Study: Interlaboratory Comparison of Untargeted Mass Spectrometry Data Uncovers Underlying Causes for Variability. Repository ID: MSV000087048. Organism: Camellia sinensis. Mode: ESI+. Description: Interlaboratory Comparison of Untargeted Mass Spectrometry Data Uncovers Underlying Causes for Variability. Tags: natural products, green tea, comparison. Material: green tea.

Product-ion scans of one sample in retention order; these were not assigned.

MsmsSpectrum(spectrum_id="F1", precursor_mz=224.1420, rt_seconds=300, ms2=[(58.0667, 37), (77.0359, 22), (79.0554, 70), (91.0534, 28), (93.0701, 274), (94.0754, 34), (97.9692, 71), (101.9503, 150), (119.0531, 56), (121.0650, 236), (138.9715, 25), (141.9619, 25), (142.9738, 36), (149.0216, 21), (165.0558, 999), (166.0583, 86), (182.9597, 29)])

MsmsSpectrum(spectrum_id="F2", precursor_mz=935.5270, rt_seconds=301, ms2=[(168.0677, 250), (204.0846, 242), (336.1292, 999)])

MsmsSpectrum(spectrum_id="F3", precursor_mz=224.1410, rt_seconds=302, ms2=[(58.0671, 20), (79.0542, 89), (91.0538, 34), (93.0704, 311), (94.0699, 32), (97.9689, 64), (101.9504, 150), (119.0488, 32), (121.0660, 280), (138.9685, 22), (141.9350, 31), (141.9609, 29), (142.9732, 45), (165.0559, 999), (166.0584, 110), (182.9634, 33)])

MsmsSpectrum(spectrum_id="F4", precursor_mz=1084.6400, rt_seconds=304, ms2=[(138.0561, 75), (168.0664, 220), (186.0762, 43), (204.0873, 661), (205.0910, 62), (222.0975, 134), (336.1296, 999), (337.1323, 144), (338.1344, 26), (350.1453, 81), (354.1404, 420), (355.1442, 57), (368.1546, 36), (439.3560, 46), (482.1875, 513), (483.1902, 119), (484.1924, 27), (500.1994, 75), (938.5485, 38)])

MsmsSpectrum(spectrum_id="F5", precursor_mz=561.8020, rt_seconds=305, ms2=[(179.1772, 396), (191.1778, 389), (220.0334, 759), (277.0862, 357), (277.1401, 285), (287.0844, 305), (302.0618, 999), (305.0345, 649), (307.0631, 441), (329.2352, 285), (332.0681, 305), (338.1556, 350), (346.0671, 338), (346.0830, 336), (346.0956, 388), (385.1096, 305), (397.0488, 305), (399.1395, 305), (417.3464, 487), (427.2620, 311), (451.1057, 474), (478.8527, 298), (481.0886, 292), (506.2429, 344), (511.1320, 487), (529.1363, 587), (546.1055, 350), (547.1223, 811)])

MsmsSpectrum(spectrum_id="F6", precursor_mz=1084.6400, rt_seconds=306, ms2=[(126.0567, 38), (138.0559, 94), (168.0666, 217), (169.0719, 24), (186.0771, 38), (204.0870, 716), (205.0907, 69), (222.0969, 176), (223.1017, 21), (336.1299, 999), (337.1326, 116), (350.1466, 140), (354.1404, 438), (355.1422, 62), (368.1551, 45), (439.3533, 53), (482.1867, 574), (483.1890, 115), (484.1896, 43), (500.1995, 70), (938.5443, 36), (939.5509, 30), (990.5303, 37)])

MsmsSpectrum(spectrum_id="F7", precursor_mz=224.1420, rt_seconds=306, ms2=[(58.0659, 42), (79.0541, 102), (93.0707, 331), (94.0732, 40), (97.9681, 47), (101.9507, 210), (119.0524, 48), (121.0653, 367), (122.0708, 51), (137.9649, 39), (138.9724, 27), (141.9391, 32), (141.9555, 22), (142.9763, 32), (165.0550, 999), (166.0600, 83), (182.9618, 23)])

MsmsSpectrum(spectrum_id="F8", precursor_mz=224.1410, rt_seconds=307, ms2=[(58.0646, 47), (60.0801, 26), (72.9876, 23), (79.0541, 105), (91.0559, 24), (93.0702, 329), (94.0747, 26), (97.9703, 58), (100.1129, 24), (101.9506, 137), (119.0491, 50), (121.0654, 237), (122.0686, 38), (137.9636, 23), (138.9739, 26), (142.9798, 28), (165.0554, 999), (166.0576, 107), (179.1228, 20)])

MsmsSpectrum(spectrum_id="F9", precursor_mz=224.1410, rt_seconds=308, ms2=[(58.0663, 42), (60.0822, 41), (79.0558, 62), (91.0557, 37), (93.0708, 396), (94.0742, 28), (95.0875, 25), (97.9675, 34), (101.9509, 141), (119.0490, 27), (121.0650, 287), (122.0664, 24), (138.9732, 45), (141.9368, 29), (142.9763, 25), (165.0555, 999), (166.0585, 136)])

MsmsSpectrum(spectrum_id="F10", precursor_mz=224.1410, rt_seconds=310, ms2=[(58.0636, 23), (60.0804, 20), (79.0549, 86), (91.0563, 34), (93.0696, 372), (94.0739, 44), (97.9692, 59), (101.9517, 171), (119.0476, 33), (121.0645, 301), (122.0682, 33), (137.9619, 24), (141.9377, 24), (142.9077, 22), (165.0559, 999), (166.0590, 128)])

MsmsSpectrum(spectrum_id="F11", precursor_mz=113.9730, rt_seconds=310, ms2=[(58.0651, 131), (59.0737, 462), (63.0205, 78), (67.0414, 109), (69.0347, 60), (75.0105, 109), (75.0328, 109), (77.0382, 999), (81.9982, 101), (93.9324, 147), (96.0800, 154), (97.0377, 327), (102.0593, 98), (103.9587, 109)])

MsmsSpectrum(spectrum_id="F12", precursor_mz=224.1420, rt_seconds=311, ms2=[(58.0662, 21), (60.0817, 25), (79.0551, 103), (91.0536, 29), (93.0702, 401), (97.9702, 39), (101.9504, 146), (119.0505, 35), (121.0658, 271), (122.0707, 24), (138.9691, 35), (141.9356, 35), (142.9741, 34), (165.0555, 999), (166.0578, 123)])

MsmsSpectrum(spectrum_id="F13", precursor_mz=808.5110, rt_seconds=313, ms2=[(138.0558, 73), (168.0658, 242), (169.0701, 32), (186.0754, 44), (204.0871, 245), (205.0910, 20), (222.0979, 51), (336.1290, 999), (337.1312, 130), (338.1328, 31), (354.1381, 136), (455.3472, 28)])

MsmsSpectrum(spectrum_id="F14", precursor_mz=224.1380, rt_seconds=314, ms2=[(58.0662, 34), (60.0779, 27), (79.0542, 57), (91.0530, 30), (93.0698, 318), (94.0745, 38), (95.0871, 32), (97.9674, 25), (101.9504, 112), (119.0484, 50), (121.0657, 256), (138.9698, 38), (141.9345, 24), (142.9785, 48), (165.0550, 999), (165.9799, 49), (166.0581, 88), (167.9903, 34), (175.1519, 26), (182.9626, 54), (195.0056, 135), (195.9894, 49), (197.0049, 22)])

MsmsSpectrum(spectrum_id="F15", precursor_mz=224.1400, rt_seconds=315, ms2=[(58.0660, 22), (79.0553, 94), (91.0532, 33), (93.0707, 291), (95.0850, 28), (97.9698, 36), (101.9512, 141), (109.1058, 22), (119.0488, 31), (121.0647, 296), (137.9660, 25), (138.9691, 52), (165.0551, 999), (166.0590, 124), (166.0842, 21), (175.1453, 34), (182.9626, 32), (195.0006, 42)])

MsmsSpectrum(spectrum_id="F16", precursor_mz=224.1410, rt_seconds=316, ms2=[(58.0647, 38), (60.0808, 35), (79.0544, 75), (91.0556, 26), (93.0705, 310), (94.0739, 24), (95.0864, 31), (97.9713, 72), (101.9508, 153), (109.1006, 32), (119.0491, 31), (121.0648, 287), (122.0700, 56), (137.9617, 38), (138.9721, 25), (141.9352, 41), (165.0553, 999), (166.0585, 142), (167.0563, 26), (182.9612, 37)])

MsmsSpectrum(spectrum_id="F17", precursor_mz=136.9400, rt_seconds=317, ms2=[(80.9739, 234), (95.0890, 20), (96.9590, 38), (98.9631, 382), (98.9849, 999), (99.0213, 20), (110.0697, 50)])

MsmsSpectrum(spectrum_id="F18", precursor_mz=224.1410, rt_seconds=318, ms2=[(58.0663, 29), (60.0806, 40), (79.0552, 98), (81.0722, 24), (83.0871, 23), (91.0541, 30), (93.0707, 389), (94.0738, 44), (95.0866, 39), (97.9691, 36), (99.9703, 22), (101.9501, 171), (109.1028, 39), (119.0490, 33), (121.0653, 331), (137.9631, 34), (142.9772, 66), (147.0446, 21), (162.9319, 21), (165.0551, 999), (166.0588, 137), (175.1487, 47), (182.9624, 21), (193.1609, 32)])

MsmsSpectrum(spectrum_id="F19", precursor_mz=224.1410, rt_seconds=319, ms2=[(58.0651, 46), (60.0787, 20), (79.0545, 71), (81.0668, 21), (91.0554, 30), (93.0709, 359), (94.0735, 24), (95.0865, 46), (97.9691, 71), (99.9684, 26), (101.9502, 144), (109.1020, 65), (119.0488, 72), (120.0560, 22), (121.0651, 361), (122.0687, 40), (137.9644, 45), (141.9582, 28), (142.9764, 44), (165.0554, 999), (166.0592, 59), (175.1479, 41), (193.1554, 29)])

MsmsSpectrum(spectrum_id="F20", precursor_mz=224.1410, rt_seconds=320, ms2=[(58.0629, 32), (60.0810, 40), (79.0555, 64), (81.0717, 25), (91.0568, 28), (93.0704, 294), (94.0740, 24), (95.0861, 58), (97.9725, 32), (99.9701, 25), (101.9507, 143), (109.1017, 50), (119.0490, 42), (121.0649, 355), (137.9664, 31), (141.9341, 20), (141.9548, 21), (142.9776, 29), (165.0553, 999), (166.0572, 115), (175.1523, 31), (182.9570, 29)])

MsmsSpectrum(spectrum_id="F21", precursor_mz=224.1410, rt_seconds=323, ms2=[(58.0644, 57), (60.0805, 21), (79.0547, 100), (91.0543, 24), (93.0700, 376), (94.0723, 33), (95.0848, 44), (97.9692, 47), (99.9669, 29), (101.9500, 236), (109.1020, 26), (119.0476, 89), (121.0655, 304), (122.0681, 23), (137.9642, 25), (138.9716, 30), (141.9554, 26), (142.9773, 31), (165.0556, 999), (166.0585, 127), (167.0564, 36), (175.1470, 75), (182.9639, 35), (193.1612, 21), (207.0340, 182), (208.0329, 60), (209.0236, 28)])

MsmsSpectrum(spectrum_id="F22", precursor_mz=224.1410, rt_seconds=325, ms2=[(58.0656, 28), (60.0810, 26), (79.0551, 71), (80.0588, 22), (83.0859, 25), (91.0535, 27), (93.0701, 354), (94.0724, 30), (97.9691, 44), (99.9694, 31), (101.9506, 161), (119.0453, 44), (121.0657, 294), (122.0680, 44), (137.9666, 23), (138.9709, 35), (141.9340, 29), (142.9763, 50), (165.0556, 999), (166.0541, 122), (166.0644, 51), (167.0591, 27), (182.9629, 35), (185.0074, 24), (207.0317, 273), (208.0320, 68), (209.0239, 36), (209.0411, 21)])

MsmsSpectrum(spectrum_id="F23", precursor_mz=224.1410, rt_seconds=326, ms2=[(58.0647, 53), (60.0824, 39), (79.0546, 79), (93.0708, 330), (97.9707, 22), (101.9508, 128), (121.0654, 325), (123.0130, 26), (137.9659, 35), (141.9358, 24), (142.9778, 23), (165.0552, 999), (166.0589, 103), (167.0032, 81), (185.0115, 68), (207.0268, 29), (209.0300, 27)])

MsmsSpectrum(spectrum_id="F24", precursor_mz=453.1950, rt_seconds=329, ms2=[(111.0446, 57), (149.0236, 49), (155.0711, 999), (156.0744, 86), (193.0502, 474), (194.0543, 51), (237.0761, 578), (238.0792, 87), (281.1020, 239), (282.1057, 40), (303.0862, 32), (347.1132, 55), (365.1235, 172), (366.1249, 35), (391.1380, 26), (409.1490, 786), (410.1532, 181), (411.1526, 36), (413.2646, 25)])

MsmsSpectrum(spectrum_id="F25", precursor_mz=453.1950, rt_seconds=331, ms2=[(111.0449, 71), (149.0260, 65), (155.0708, 999), (157.0990, 67), (165.0475, 53), (172.0091, 55), (193.0493, 423), (194.0480, 99), (203.1820, 80), (215.1770, 64), (234.0876, 83), (237.0748, 390), (245.1518, 84), (272.8525, 137), (281.1048, 97), (347.1218, 67), (365.1152, 100), (365.1284, 55), (391.1357, 76), (409.1491, 793), (409.1753, 87), (410.1392, 94), (410.1595, 191), (413.2644, 279), (414.2356, 72), (414.2723, 142), (416.0203, 59), (435.3249, 100)])

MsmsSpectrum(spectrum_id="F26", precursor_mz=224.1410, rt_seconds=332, ms2=[(61.0398, 27), (83.0858, 111), (93.0708, 42), (100.1128, 999), (101.1163, 81), (101.9512, 21), (121.0654, 34), (143.1186, 319), (144.1210, 31), (165.0550, 118)])

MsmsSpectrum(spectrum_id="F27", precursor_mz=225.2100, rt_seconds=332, ms2=[(61.0403, 27), (83.0860, 106), (100.1128, 999), (101.1159, 78), (143.1185, 297), (144.1222, 27), (165.0554, 45)])

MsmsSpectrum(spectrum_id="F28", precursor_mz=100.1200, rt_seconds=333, ms2=[(98.9802, 964), (98.9876, 999), (99.5306, 94), (100.0740, 55)])

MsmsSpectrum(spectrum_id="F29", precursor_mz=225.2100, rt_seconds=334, ms2=[(61.0395, 30), (83.0859, 131), (93.0705, 51), (100.1130, 999), (101.1170, 60), (101.9506, 52), (121.0660, 67), (143.1185, 306), (144.1206, 29), (165.0560, 176), (166.0557, 37)])

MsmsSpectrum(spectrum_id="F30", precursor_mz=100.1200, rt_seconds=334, ms2=[(74.0939, 213), (80.9724, 999), (88.9146, 93)])

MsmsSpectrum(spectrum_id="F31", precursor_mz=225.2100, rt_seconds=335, ms2=[(79.0546, 70), (83.0864, 78), (93.0708, 260), (94.0749, 26), (99.9701, 28), (100.1132, 999), (101.1150, 93), (101.9506, 173), (102.9265, 30), (119.0510, 26), (121.0645, 228), (122.0743, 25), (142.9754, 33), (143.1192, 327), (165.0551, 748), (166.0589, 146)])

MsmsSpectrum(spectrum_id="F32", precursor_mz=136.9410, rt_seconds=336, ms2=[(80.9741, 249), (86.0005, 29), (98.9627, 285), (98.9851, 999), (110.0710, 29), (111.0779, 36)])

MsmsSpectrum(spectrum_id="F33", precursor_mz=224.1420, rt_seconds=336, ms2=[(58.0639, 22), (60.0814, 29), (79.0533, 59), (79.0628, 24), (83.0853, 40), (91.0532, 25), (93.0708, 264), (94.0746, 27), (97.9709, 23), (99.9690, 21), (100.1127, 443), (101.1177, 31), (101.9505, 129), (119.0502, 50), (121.0662, 356), (122.0699, 23), (141.9351, 20), (143.1187, 143), (165.0552, 999), (166.0583, 111), (182.9579, 26)])

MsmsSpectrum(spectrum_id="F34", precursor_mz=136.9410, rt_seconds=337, ms2=[(80.9748, 169), (97.0430, 33), (97.9942, 28), (98.9618, 261), (98.9852, 999), (110.0714, 26), (111.0433, 30)])

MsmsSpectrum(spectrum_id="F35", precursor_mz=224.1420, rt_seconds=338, ms2=[(58.0646, 39), (79.0547, 109), (83.0862, 51), (91.0543, 25), (93.0705, 355), (99.9704, 22), (100.1120, 289), (101.9498, 140), (119.0498, 55), (121.0658, 301), (122.0679, 57), (137.9655, 42), (138.9698, 33), (141.9357, 27), (142.9731, 33), (143.1201, 77), (165.0555, 999), (166.0605, 88), (182.9613, 26)])

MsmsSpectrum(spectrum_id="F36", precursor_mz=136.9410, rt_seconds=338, ms2=[(80.9751, 233), (81.0724, 27), (91.0561, 22), (97.0395, 37), (97.9895, 30), (98.9609, 353), (98.9850, 999), (110.0710, 32)])

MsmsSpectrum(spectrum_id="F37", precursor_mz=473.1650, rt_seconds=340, ms2=[(149.0243, 80), (193.0490, 43), (341.0661, 171), (342.0670, 33), (385.0918, 380), (386.0962, 94), (429.1182, 999), (430.1211, 252), (431.1242, 38)])

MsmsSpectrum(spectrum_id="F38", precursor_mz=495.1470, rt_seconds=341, ms2=[(103.0808, 856), (129.0543, 764), (165.0526, 823), (191.1788, 764), (203.1692, 999), (375.2645, 734), (461.3174, 856), (472.7410, 789), (473.9331, 755)])

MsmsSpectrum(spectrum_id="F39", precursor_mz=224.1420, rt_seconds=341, ms2=[(58.0649, 27), (60.0807, 23), (79.0530, 84), (83.0887, 35), (91.0553, 41), (93.0698, 331), (94.0752, 27), (100.1124, 207), (101.9507, 144), (119.0496, 40), (121.0653, 283), (122.0703, 42), (137.9654, 48), (143.1199, 70), (165.0552, 999), (166.0586, 139)])

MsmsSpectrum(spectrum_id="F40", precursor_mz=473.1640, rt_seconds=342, ms2=[(149.0213, 103), (193.0494, 43), (297.0367, 22), (341.0652, 199), (342.0648, 41), (385.0896, 388), (386.0954, 82), (427.3615, 21), (429.1189, 999), (430.1215, 255), (431.1296, 22), (445.3722, 24), (455.3520, 49)])

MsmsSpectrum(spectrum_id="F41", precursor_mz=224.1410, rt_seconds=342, ms2=[(58.0637, 41), (60.0813, 40), (79.0541, 60), (93.0706, 351), (94.0730, 21), (97.9710, 22), (99.9699, 29), (100.1123, 185), (101.9511, 126), (119.0492, 38), (121.0658, 279), (122.0691, 30), (137.9625, 21), (138.9698, 21), (141.9357, 25), (142.9771, 28), (143.1195, 44), (165.0554, 999), (166.0585, 113), (167.0553, 23)])

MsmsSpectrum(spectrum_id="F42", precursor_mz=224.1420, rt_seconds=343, ms2=[(58.0651, 37), (60.0809, 40), (77.0384, 23), (79.0550, 68), (83.0868, 35), (91.0539, 41), (93.0702, 347), (100.1129, 173), (101.9496, 176), (119.0479, 59), (121.0658, 287), (122.0716, 21), (141.9378, 23), (143.1176, 41), (165.0557, 999), (166.0607, 103), (182.9613, 31)])

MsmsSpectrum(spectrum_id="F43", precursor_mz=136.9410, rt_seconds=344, ms2=[(80.9746, 182), (97.0386, 22), (98.9618, 197), (98.9849, 999)])

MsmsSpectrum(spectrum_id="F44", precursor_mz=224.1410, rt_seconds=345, ms2=[(58.0659, 23), (79.0538, 71), (93.0698, 383), (94.0737, 28), (97.9683, 22), (99.9708, 47), (100.1117, 127), (101.9496, 223), (119.0499, 29), (121.0649, 307), (122.0670, 25), (137.9656, 51), (138.9713, 41), (141.9341, 26), (143.1167, 27), (165.0545, 999), (166.0578, 107), (182.9582, 26)])

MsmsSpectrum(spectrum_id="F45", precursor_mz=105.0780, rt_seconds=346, ms2=[(65.0391, 191), (66.0322, 58), (74.0108, 60), (77.0391, 539), (78.0411, 110), (78.0517, 61), (79.0545, 964), (103.0559, 999)])

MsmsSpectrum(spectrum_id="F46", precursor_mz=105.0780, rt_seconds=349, ms2=[(64.0204, 291), (65.0324, 99), (65.0385, 140), (66.0291, 135), (77.0389, 502), (79.0555, 999), (79.0622, 226), (80.0470, 104), (80.0573, 92), (103.0549, 647)])

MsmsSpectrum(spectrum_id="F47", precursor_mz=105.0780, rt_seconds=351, ms2=[(64.0187, 225), (77.0388, 781), (79.0549, 538), (80.0503, 205), (88.0723, 999)])

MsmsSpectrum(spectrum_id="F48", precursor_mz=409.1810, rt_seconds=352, ms2=[(257.0453, 999), (258.0487, 178), (289.1069, 72)])

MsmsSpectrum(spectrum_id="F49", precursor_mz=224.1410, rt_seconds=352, ms2=[(60.0813, 29), (79.0552, 90), (91.0553, 38), (93.0700, 342), (97.9707, 22), (100.1131, 96), (101.9515, 130), (119.0495, 41), (121.0646, 256), (122.0675, 27), (137.9667, 22), (143.1169, 23), (165.0553, 999), (166.0597, 131)])

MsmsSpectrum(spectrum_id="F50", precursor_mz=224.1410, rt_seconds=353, ms2=[(58.0650, 29), (79.0548, 99), (91.0560, 24), (93.0699, 299), (100.1129, 51), (101.9512, 111), (119.0501, 29), (121.0653, 297), (122.0733, 23), (137.9610, 31), (138.9704, 26), (142.9737, 41), (143.1192, 26), (165.0553, 999), (166.0606, 108), (182.9641, 24)])

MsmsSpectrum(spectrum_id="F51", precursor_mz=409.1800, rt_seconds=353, ms2=[(71.0487, 32), (129.0511, 107), (157.0497, 39), (245.0447, 51), (257.0449, 999), (258.0457, 163), (263.0970, 39), (272.8513, 41), (287.0502, 172)])
